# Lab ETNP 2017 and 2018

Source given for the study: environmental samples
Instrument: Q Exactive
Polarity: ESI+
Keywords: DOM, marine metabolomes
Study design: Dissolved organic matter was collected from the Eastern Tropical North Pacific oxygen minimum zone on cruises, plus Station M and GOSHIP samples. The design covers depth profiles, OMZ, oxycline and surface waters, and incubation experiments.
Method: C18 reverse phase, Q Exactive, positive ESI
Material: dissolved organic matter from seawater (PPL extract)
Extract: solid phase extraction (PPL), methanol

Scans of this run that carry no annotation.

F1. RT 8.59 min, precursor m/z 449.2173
[81.0701 37] / [93.0702 79] / [95.0856 79] / [107.0859 66] / [109.0647 85] / [119.0857 43] / [121.1012 74] / [131.0857 34] / [133.1011 91] / [135.0806 43] / [137.0965 38] / [145.1013 72] / [147.0802 35] / [159.1172 44] / [161.0962 38] / [171.1170 66] / [173.0962 72] / [175.0757 36] / [175.1120 65] / [177.0908 62] / [189.0909 39] / [191.1069 87] / [203.1054 34] / [213.1275 36] / [243.1384 43] / [255.1372 42] / [311.1640 86] / [329.1751 68] / [339.1597 83] / [339.1959 64] / [353.1753 90] / [357.1711 73] / [371.1847 71] / [381.1689 38] / [389.1992 36] / [417.1937 100]

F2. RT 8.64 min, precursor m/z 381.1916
[95.0854 20] / [107.0857 23] / [109.0648 25] / [119.0857 23] / [123.0805 21] / [133.1011 22] / [145.1015 22] / [159.1165 30] / [169.1011 22] / [171.1169 23] / [173.0962 30] / [183.1170 27] / [185.1327 25] / [187.1119 29] / [191.1069 20] / [197.1324 24] / [201.1279 25] / [203.1062 21] / [211.1120 21] / [215.1069 26] / [225.1281 24] / [229.1219 31] / [243.1374 34] / [261.1484 25] / [271.1330 39] / [275.1274 20] / [285.1479 29] / [289.1437 30] / [303.1586 48] / [317.1376 20] / [321.1705 23] / [331.1544 35] / [349.1661 31] / [363.1822 21] / [364.1830 22] / [381.1868 100]

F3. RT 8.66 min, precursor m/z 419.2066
[95.0493 59] / [107.0857 76] / [109.0646 35] / [109.1013 78] / [119.0858 94] / [121.1013 57] / [133.1013 86] / [135.0804 61] / [145.1009 68] / [159.0809 35] / [159.1167 57] / [171.1167 35] / [173.0957 36] / [177.0914 60] / [183.1176 35] / [195.1171 67] / [199.1119 64] / [215.1072 58] / [239.1433 54] / [253.1578 56] / [281.1536 91] / [295.1681 34] / [299.1640 69] / [309.1494 35] / [309.1832 48] / [313.1789 34] / [323.1645 51] / [327.1577 57] / [327.1945 34] / [341.1739 73] / [359.1864 61] / [369.1708 65] / [373.2031 65] / [383.1820 40] / [387.1783 94] / [401.1930 100]

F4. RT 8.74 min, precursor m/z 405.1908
[95.0855 13] / [105.0698 12] / [119.0856 14] / [121.1014 15] / [133.1012 13] / [137.0959 14] / [145.1011 13] / [147.0802 12] / [157.1015 13] / [171.1170 15] / [183.1170 12] / [197.1321 14] / [215.1068 12] / [223.1491 10] / [239.1425 13] / [243.1379 13] / [267.1381 16] / [267.1747 13] / [271.1340 12] / [281.1526 13] / [285.1480 13] / [295.1325 12] / [299.1640 11] / [313.1430 15] / [313.1787 14] / [327.1595 15] / [327.1951 16] / [341.1751 12] / [345.1701 18] / [355.1906 17] / [359.1831 11] / [369.2067 16] / [373.1640 18] / [387.1728 24] / [387.2165 18] / [405.1882 100]

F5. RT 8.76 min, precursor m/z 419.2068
[95.0856 16] / [107.0857 16] / [109.0648 16] / [109.1013 9] / [111.0804 9] / [119.0857 10] / [121.1013 16] / [133.1012 16] / [145.1016 16] / [159.1169 9] / [161.0967 16] / [171.1171 9] / [173.0960 16] / [185.1326 9] / [187.1118 15] / [195.1167 8] / [215.1068 8] / [239.1433 9] / [255.1375 9] / [267.1375 16] / [281.1530 19] / [295.1695 17] / [309.1481 20] / [313.1450 9] / [313.1802 21] / [327.1581 20] / [327.1942 11] / [341.1383 14] / [341.1754 23] / [351.1582 9] / [355.1909 20] / [369.1689 24] / [373.2006 9] / [387.1826 27] / [401.1944 19] / [419.2119 100]

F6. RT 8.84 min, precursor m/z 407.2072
[93.0702 33] / [95.0856 36] / [105.0701 42] / [107.0854 36] / [131.0855 36] / [135.0805 38] / [145.1014 48] / [149.0966 36] / [157.1012 41] / [159.1173 41] / [171.1162 54] / [173.0961 35] / [175.1117 31] / [183.1173 31] / [185.1323 100] / [187.1486 44] / [209.1335 35] / [211.1486 50] / [213.1274 46] / [223.1479 32] / [225.1640 32] / [227.1064 36] / [227.1435 40] / [237.1285 35] / [255.1381 35] / [269.1537 56] / [287.1644 60] / [297.1497 43] / [311.1637 37] / [315.1583 44] / [329.1756 58] / [343.1913 36] / [347.1855 39] / [357.1696 41] / [375.1797 34] / [389.1964 32]

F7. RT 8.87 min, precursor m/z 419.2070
[81.0700 18] / [83.0493 9] / [105.0699 17] / [107.0850 14] / [109.0647 9] / [119.0854 19] / [123.0803 17] / [133.1010 9] / [135.0803 16] / [145.1013 9] / [149.0597 9] / [149.0963 16] / [157.1012 17] / [159.1173 9] / [161.0965 15] / [171.1166 18] / [173.0957 15] / [187.1117 18] / [195.1169 15] / [197.1330 15] / [199.1118 20] / [211.1118 23] / [211.1485 15] / [267.1376 10] / [281.1530 10] / [295.1690 9] / [299.1649 17] / [313.1810 12] / [323.1642 18] / [327.1599 20] / [341.1728 13] / [359.1843 18] / [369.1708 15] / [387.1796 16] / [401.1915 29] / [419.2108 100]

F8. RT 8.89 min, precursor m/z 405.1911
[109.0651 7] / [119.0856 20] / [123.0807 14] / [145.1012 12] / [147.0806 12] / [149.0965 12] / [157.1013 17] / [159.1165 8] / [167.0702 7] / [173.0965 8] / [177.0911 7] / [183.1171 13] / [185.1319 7] / [197.1325 7] / [227.1429 12] / [239.1431 14] / [243.1383 12] / [253.1221 12] / [267.1377 12] / [271.1323 13] / [271.1674 7] / [299.1631 12] / [309.1837 14] / [313.1437 18] / [313.1766 7] / [327.1584 16] / [327.1956 15] / [345.1704 18] / [355.1518 8] / [355.1907 18] / [359.1843 11] / [369.2076 14] / [373.1625 24] / [387.1779 14] / [387.2203 21] / [405.1868 100]

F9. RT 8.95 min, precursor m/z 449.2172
[81.0702 9] / [83.0856 10] / [93.0700 10] / [95.0854 9] / [97.0649 10] / [107.0856 21] / [109.1014 21] / [123.0806 12] / [133.1013 9] / [135.0803 12] / [143.0850 10] / [145.1011 10] / [147.0807 11] / [147.1172 9] / [149.0965 12] / [151.0758 10] / [159.1170 11] / [161.0960 26] / [169.1014 10] / [173.1329 10] / [185.1329 10] / [189.1269 11] / [195.1181 10] / [225.1281 9] / [227.1436 9] / [229.1222 10] / [237.1278 12] / [321.1496 9] / [339.1584 11] / [343.1916 21] / [353.1737 21] / [371.1841 13] / [389.1936 10] / [417.1880 24] / [431.2032 9] / [449.2239 100]

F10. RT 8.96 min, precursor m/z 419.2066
[81.0702 12] / [95.0858 8] / [105.0700 7] / [107.0854 13] / [109.0651 8] / [119.0859 8] / [121.1014 8] / [133.1013 13] / [145.1012 14] / [149.0961 7] / [159.0804 7] / [163.0755 7] / [175.1118 12] / [177.0909 13] / [183.1166 8] / [187.1114 13] / [197.1331 14] / [199.1127 7] / [211.1121 12] / [213.1274 6] / [223.1127 6] / [239.1433 13] / [241.1218 7] / [243.1379 8] / [255.1377 7] / [267.1375 12] / [267.1728 7] / [281.1533 17] / [295.1692 7] / [327.1605 8] / [327.1971 13] / [341.1770 15] / [369.1701 13] / [387.1788 21] / [401.2363 13] / [419.2101 100]

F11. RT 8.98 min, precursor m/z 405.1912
[107.0855 15] / [109.1013 16] / [119.0857 13] / [121.1013 13] / [145.1012 17] / [147.0802 11] / [157.1012 13] / [159.0807 13] / [159.1172 14] / [161.0959 14] / [171.1169 16] / [183.1171 13] / [185.0957 13] / [199.1119 12] / [225.1277 11] / [239.1429 12] / [243.1378 12] / [253.1232 13] / [267.1381 14] / [271.1324 12] / [281.1533 12] / [285.1497 17] / [309.1487 12] / [309.1853 12] / [313.1424 12] / [313.1780 13] / [327.1586 15] / [327.1957 21] / [345.1702 13] / [355.1910 8] / [369.2084 11] / [373.1628 15] / [373.2033 12] / [387.1785 14] / [387.2173 18] / [405.1879 100]

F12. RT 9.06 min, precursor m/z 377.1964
[105.0702 19] / [107.0857 23] / [109.0646 18] / [119.0854 24] / [121.1010 18] / [133.1014 22] / [145.1012 24] / [157.1014 26] / [159.1174 18] / [169.1013 23] / [171.1170 18] / [187.1121 18] / [191.1066 23] / [197.1330 24] / [211.1119 20] / [211.1483 19] / [225.1273 26] / [229.1221 19] / [239.1071 19] / [239.1438 34] / [243.1382 20] / [253.1583 21] / [257.1171 19] / [257.1532 29] / [267.1375 28] / [271.1324 20] / [271.1688 25] / [281.1535 28] / [285.1437 32] / [299.1643 56] / [317.1758 26] / [327.1596 29] / [331.1903 23] / [345.1895 44] / [359.1857 47] / [377.1931 100]

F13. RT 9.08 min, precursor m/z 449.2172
[93.0699 15] / [95.0854 7] / [105.0703 6] / [107.0854 6] / [119.0854 12] / [121.0646 6] / [123.0803 17] / [133.1011 7] / [135.0803 7] / [143.0851 6] / [145.1012 14] / [147.0803 8] / [149.0962 8] / [157.1014 17] / [159.1168 8] / [171.1169 12] / [173.0965 7] / [173.1327 8] / [177.0915 7] / [183.1171 6] / [185.1327 7] / [191.1062 7] / [195.1170 6] / [197.1327 6] / [203.1065 6] / [209.1331 6] / [257.1548 7] / [293.1520 8] / [311.1642 7] / [339.1583 7] / [353.1746 8] / [371.2244 7] / [413.1953 7] / [417.1876 15] / [431.2015 12] / [449.2216 100]

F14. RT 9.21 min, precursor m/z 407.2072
[93.0699 15] / [107.0858 16] / [109.0647 18] / [119.0853 9] / [121.1015 17] / [123.0804 10] / [131.0854 10] / [133.1012 16] / [135.0804 20] / [145.1015 22] / [149.0962 10] / [157.1015 18] / [159.0804 17] / [159.1167 20] / [171.1172 19] / [173.0964 19] / [183.1168 16] / [187.1122 10] / [197.1325 16] / [199.1125 20] / [209.1326 17] / [213.1271 17] / [227.1076 10] / [241.1232 12] / [255.1379 20] / [259.1328 10] / [269.1531 30] / [283.1685 16] / [311.1648 20] / [315.1588 26] / [329.1772 32] / [357.1703 17] / [375.1784 26] / [389.1960 24] / [389.2381 10] / [407.2092 100]

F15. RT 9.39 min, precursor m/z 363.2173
[93.0700 40] / [95.0856 41] / [107.0857 56] / [109.0648 42] / [119.0856 45] / [121.1012 46] / [123.0806 40] / [133.1013 59] / [145.1013 52] / [159.1171 67] / [171.1170 48] / [173.0963 42] / [175.1123 45] / [183.1174 51] / [187.1120 53] / [211.1132 58] / [225.1283 50] / [229.1227 56] / [243.1384 74] / [257.1173 42] / [257.1541 76] / [271.1326 60] / [271.1670 72] / [285.1508 76] / [285.1852 67] / [289.1448 47] / [303.1589 74] / [303.1952 44] / [313.1431 49] / [313.1797 72] / [317.1735 46] / [331.1541 64] / [331.1908 81] / [345.1689 58] / [345.2071 79] / [363.2191 100]

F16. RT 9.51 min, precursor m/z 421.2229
[81.0701 15] / [84.0809 15] / [93.0698 18] / [95.0493 14] / [95.0855 26] / [107.0856 19] / [109.0650 15] / [109.1013 20] / [119.0856 19] / [121.0647 19] / [121.1012 20] / [123.0806 17] / [133.1013 19] / [145.1011 21] / [157.1017 17] / [159.0803 15] / [159.1169 17] / [161.0962 18] / [169.1014 14] / [173.0959 16] / [185.1331 15] / [189.0906 19] / [197.1327 18] / [203.1061 16] / [227.1438 15] / [237.1274 14] / [251.1435 14] / [269.1537 15] / [297.1489 19] / [301.1795 14] / [311.1641 25] / [329.1754 18] / [343.1913 23] / [389.1960 27] / [403.2112 19] / [421.2267 100]

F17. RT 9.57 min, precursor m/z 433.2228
[81.0701 19] / [95.0856 21] / [105.0698 20] / [107.0856 24] / [109.0648 17] / [109.1012 20] / [111.0802 9] / [119.0856 19] / [121.0647 18] / [121.1011 17] / [123.0804 21] / [131.0858 16] / [133.1011 16] / [135.0802 23] / [143.0855 9] / [147.0804 17] / [147.1173 15] / [157.1011 10] / [159.1169 14] / [161.0963 9] / [171.1172 21] / [173.0963 15] / [189.1269 9] / [191.1065 17] / [205.1227 17] / [215.1076 17] / [295.1681 14] / [309.1837 9] / [323.1643 16] / [341.1734 15] / [355.1902 16] / [355.2268 12] / [383.1854 18] / [401.1952 17] / [415.2504 18] / [433.2272 100]

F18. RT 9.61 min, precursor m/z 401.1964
[81.0699 10] / [95.0857 12] / [107.0853 16] / [109.1013 5] / [119.0858 14] / [135.0804 10] / [145.1014 9] / [147.0805 10] / [147.1168 5] / [149.0959 5] / [159.1172 12] / [161.0964 12] / [169.1015 5] / [171.1169 11] / [183.1164 8] / [187.1118 6] / [197.1322 5] / [199.1111 10] / [201.1279 5] / [211.1116 5] / [213.1274 5] / [221.1329 5] / [229.1220 9] / [235.1496 5] / [257.1545 5] / [263.1436 5] / [295.1689 9] / [309.1838 6] / [327.1949 5] / [341.1739 11] / [341.2131 11] / [355.1899 9] / [369.1688 14] / [383.1804 8] / [383.2215 15] / [401.1918 100]

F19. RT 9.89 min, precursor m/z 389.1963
[81.0701 18] / [93.0699 15] / [95.0856 26] / [97.0650 14] / [105.0699 15] / [107.0854 14] / [109.1015 17] / [119.0853 24] / [121.0648 8] / [123.0806 13] / [131.0854 13] / [133.1013 15] / [135.0802 14] / [145.1011 22] / [147.1168 15] / [157.1013 19] / [159.1162 13] / [175.1118 8] / [209.1328 13] / [213.1286 11] / [227.1427 13] / [269.1532 16] / [297.1532 9] / [297.1855 19] / [311.2004 18] / [313.1815 12] / [315.1602 8] / [329.1745 15] / [329.2109 13] / [339.1599 10] / [339.1963 22] / [357.1686 26] / [357.2062 18] / [371.1837 14] / [371.2224 27] / [389.1937 100]

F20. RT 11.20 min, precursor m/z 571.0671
[163.1120 5] / [194.1091 12] / [196.9961 26] / [198.9944 19] / [232.1247 13] / [237.0914 9] / [249.1283 10] / [262.1358 4] / [264.1514 12] / [265.1013 4] / [273.0273 24] / [275.0252 19] / [279.1167 13] / [294.1404 19] / [306.1410 13] / [307.1479 19] / [311.1414 5] / [321.1639 36] / [322.1352 31] / [326.1663 11] / [335.1799 50] / [337.1212 22] / [350.2034 65] / [352.1448 14] / [353.1550 27] / [354.1633 13] / [373.0586 9] / [409.2169 82] / [429.1195 7] / [433.0797 90] / [435.0785 100] / [461.1472 21] / [463.1466 26] / [489.1425 64] / [491.1412 72] / [571.0635 19]
